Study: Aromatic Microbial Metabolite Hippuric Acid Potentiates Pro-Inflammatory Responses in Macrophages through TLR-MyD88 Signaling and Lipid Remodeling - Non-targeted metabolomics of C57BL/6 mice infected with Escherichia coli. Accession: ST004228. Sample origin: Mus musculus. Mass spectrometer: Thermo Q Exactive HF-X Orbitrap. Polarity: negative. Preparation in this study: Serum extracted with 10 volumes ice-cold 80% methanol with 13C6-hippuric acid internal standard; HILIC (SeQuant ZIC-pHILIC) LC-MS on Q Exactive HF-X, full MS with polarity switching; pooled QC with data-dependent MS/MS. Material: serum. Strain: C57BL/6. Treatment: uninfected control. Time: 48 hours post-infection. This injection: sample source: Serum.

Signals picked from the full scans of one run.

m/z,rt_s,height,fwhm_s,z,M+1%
304.870,983,6.1e5,10,-,-
488.783,983,4.9e5,8,-,-
554.755,983,3.5e5,7,-,-
440.803,983,2.7e5,7,-,-
234.895,984,1.4e6,11,-,-
448.790,984,1.3e6,8,-,-
382.818,984,1.3e6,9,-,-
78.959,984,9.1e5,6,-,-
296.895,984,3.8e5,18,-,-
282.888,984,3.4e5,12,-,-
570.729,984,3.4e5,8,-,-
396.825,984,3.3e5,10,-,-
384.816,984,3.0e5,9,-,-
504.757,984,2.9e5,9,-,-
95.986,985,3.1e6,8,-,-
342.826,985,1.8e6,12,1,4
464.764,985,7.0e5,10,-,-
194.908,985,3.4e5,11,-,-
356.833,985,3.1e5,25,-,-
74.968,985,2.5e5,16,-,-
174.952,985,2.5e5,8,-,-
320.844,986,5.4e5,12,-,-
119.002,986,3.8e5,15,-,-
154.915,987,2.2e6,8,-,-
276.854,987,1.8e6,12,-,-
398.792,987,6.8e5,12,-,-
278.852,987,3.7e5,12,-,-
141.974,987,3.6e5,16,-,-
183.965,987,2.7e5,17,-,-
72.970,988,4.4e6,11,-,-
236.861,988,3.7e6,10,-,-
198.905,988,2.9e6,8,1,2
358.800,988,1.0e6,11,-,-
260.906,988,9.9e5,12,-,-
238.859,988,7.4e5,12,-,-
480.738,988,5.5e5,10,-,-
290.861,988,5.3e5,23,-,-
216.916,988,4.5e5,12,-,-
414.766,988,4.2e5,10,-,-
312.869,988,4.1e5,15,-,-
177.931,988,3.3e5,12,-,-
156.914,988,3.0e5,12,-,-
97.984,988,2.7e5,15,-,-
360.798,988,2.4e5,12,-,-
86.975,989,1.9e6,14,-,-
78.959,989,9.3e5,12,-,-
336.818,989,3.7e5,10,-,-
496.712,989,2.6e5,9,-,-
250.869,990,6.2e5,15,-,-
292.828,990,4.9e5,10,-,-
101.061,992,1.2e6,13,-,-
374.773,992,3.4e5,9,-,-
372.807,992,3.0e5,17,-,-
306.835,992,2.4e5,14,-,-
174.952,993,3.2e5,16,-,-
93.035,994,3.1e6,23,-,-
144.975,995,4.3e6,13,-,-
162.960,995,3.3e6,5,-,-
122.968,995,2.9e6,5,-,-
91.022,995,2.1e6,31,-,-
244.906,995,1.8e6,5,-,-
188.939,995,1.8e6,5,-,-
228.932,995,1.7e6,5,-,-
166.957,995,1.5e6,5,-,-
310.878,995,9.9e5,5,-,-
78.959,995,9.7e5,5,-,-
350.870,995,5.4e5,7,-,-
366.844,995,5.3e5,5,-,-
432.816,995,4.4e5,5,-,-
412.799,997,2.7e5,19,-,-
101.061,998,1.1e6,7,-,-
174.953,1000,3.4e5,16,-,-
448.815,1000,3.1e5,11,-,-
470.797,1000,2.8e5,10,-,-
78.959,1001,8.9e5,7,-,-
76.970,1001,3.1e5,170,-,-
116.929,1002,1.6e6,8,-,-
410.859,1002,4.6e5,23,-,-
432.841,1003,5.8e5,17,-,-
340.859,1003,2.6e5,15,-,-
94.993,1004,4.1e5,13,-,-
86.975,1005,1.8e6,14,-,-
121.029,1005,1.3e6,23,-,-
115.076,1005,1.1e6,7,-,-
87.045,1005,8.3e5,11,-,-
454.823,1005,3.3e5,17,-,-
143.108,1006,1.7e6,7,-,-
157.123,1006,1.6e6,15,-,-
194.906,1006,1.6e6,8,-,-
78.959,1006,1.0e6,6,-,-
214.937,1006,7.3e5,28,-,-
122.968,1006,4.3e5,27,-,-
219.176,1008,3.5e6,6,-,-
116.929,1008,2.0e6,6,-,-
176.961,1008,5.8e5,27,-,-
191.020,1009,2.1e6,7,-,-
144.975,1009,1.4e6,17,-,-
228.932,1009,2.6e5,25,-,-
93.035,1010,2.9e6,9,-,-
115.076,1010,1.2e6,8,-,-
234.924,1010,1.1e6,8,-,-
258.913,1010,9.1e5,38,-,-
438.849,1010,4.5e5,30,-,-
116.929,1013,2.4e6,7,-,-
101.061,1013,1.2e6,14,-,-
101.024,1013,4.3e5,214,-,-
324.885,1013,2.9e5,23,-,-
219.176,1014,3.6e6,11,-,-
194.906,1014,2.3e6,7,-,-
416.867,1014,1.1e6,41,-,-
218.921,1014,8.9e5,55,-,-
94.993,1014,5.0e5,13,-,-
84.009,1016,3.3e6,9,-,-
86.975,1016,1.8e6,7,-,-
87.045,1016,8.6e5,7,-,-
236.931,1016,5.0e5,52,-,-
174.962,1016,3.5e5,11,1,8
614.814,1016,3.3e5,41,-,-
93.035,1017,3.0e6,9,-,-
138.020,1017,2.4e6,17,-,-
91.022,1017,2.1e6,8,-,-
78.959,1017,1.0e6,6,-,-
143.108,1018,1.7e6,9,-,-
115.076,1018,1.2e6,6,-,-
191.020,1019,2.8e6,8,-,-
116.929,1019,2.5e6,5,-,-
194.906,1019,2.4e6,7,-,-
86.975,1020,1.9e6,10,-,-
115.076,1022,1.2e6,7,-,-
100.986,1024,2.0e6,5,-,-
394.885,1024,1.6e6,72,-,-
144.975,1024,1.0e6,6,-,-
93.035,1025,3.2e6,10,-,-
94.993,1025,6.0e5,9,-,-
592.832,1025,4.7e5,57,-,-
219.176,1027,3.7e6,17,-,-
194.906,1027,2.6e6,34,-,-
116.929,1027,2.5e6,17,-,-
78.959,1027,1.2e6,27,-,-
138.020,1028,2.5e6,17,-,-
91.022,1028,2.2e6,11,-,-
157.123,1028,1.8e6,28,-,-
100.986,1028,1.6e6,8,-,-
101.061,1028,1.2e6,15,-,-
87.045,1028,8.8e5,6,-,-
144.975,1029,9.0e5,13,-,-
174.953,1030,5.0e5,38,-,-
121.029,1031,1.4e6,20,-,-
115.076,1031,1.3e6,11,-,-
87.045,1033,8.2e5,8,-,-
234.924,1034,2.0e6,26,-,-
100.986,1035,1.4e6,8,-,-
101.061,1035,1.2e6,7,-,-
234.936,1035,1.0e6,47,-,-
570.849,1036,7.8e5,85,-,-
93.035,1038,3.3e6,25,-,-
86.975,1038,1.9e6,11,-,-
191.020,1039,2.9e6,14,1,7
157.123,1039,1.9e6,13,-,-
121.029,1039,1.4e6,16,-,-
91.022,1041,2.1e6,17,-,-
174.952,1041,5.3e5,18,-,-
174.960,1041,3.2e5,68,-,-
372.903,1042,2.2e6,130,-,-
143.108,1042,1.7e6,18,-,-
87.045,1045,8.4e5,15,-,-
174.961,1045,4.6e5,71,-,-
84.009,1046,3.5e6,22,-,-
394.873,1046,3.2e5,127,-,-
94.993,1047,6.9e5,7,-,-
100.986,1049,1.1e6,24,-,-
234.924,1050,2.1e6,14,-,-
196.939,1052,4.2e6,16,-,-
101.061,1052,1.2e6,8,-,-
174.952,1052,5.9e5,23,-,-
116.929,1053,2.6e6,19,-,-
78.959,1053,1.2e6,11,-,-
414.859,1053,2.4e5,125,-,-
138.020,1055,2.5e6,7,-,-
96.970,1055,9.5e5,7,-,-
94.993,1057,7.1e5,9,-,-
89.024,1057,5.8e5,50,-,-
234.924,1058,2.2e6,89,-,-
86.975,1058,1.9e6,13,-,-
219.176,1059,3.7e6,27,-,-
101.061,1059,1.2e6,7,-,-
96.970,1059,9.5e5,10,-,-
87.045,1059,8.3e5,13,-,-
121.029,1060,1.3e6,9,-,-
166.054,1060,8.8e5,81,-,-
194.906,1061,2.4e6,15,-,-
91.022,1061,2.0e6,8,-,-
94.993,1062,7.4e5,10,-,-
101.061,1066,1.1e6,16,-,-
143.108,1067,1.6e6,11,-,-
115.076,1067,1.2e6,7,-,-
87.045,1067,7.7e5,13,-,-
334.849,1067,4.7e5,113,-,-
86.975,1068,2.0e6,18,-,-
121.029,1068,1.4e6,24,-,-
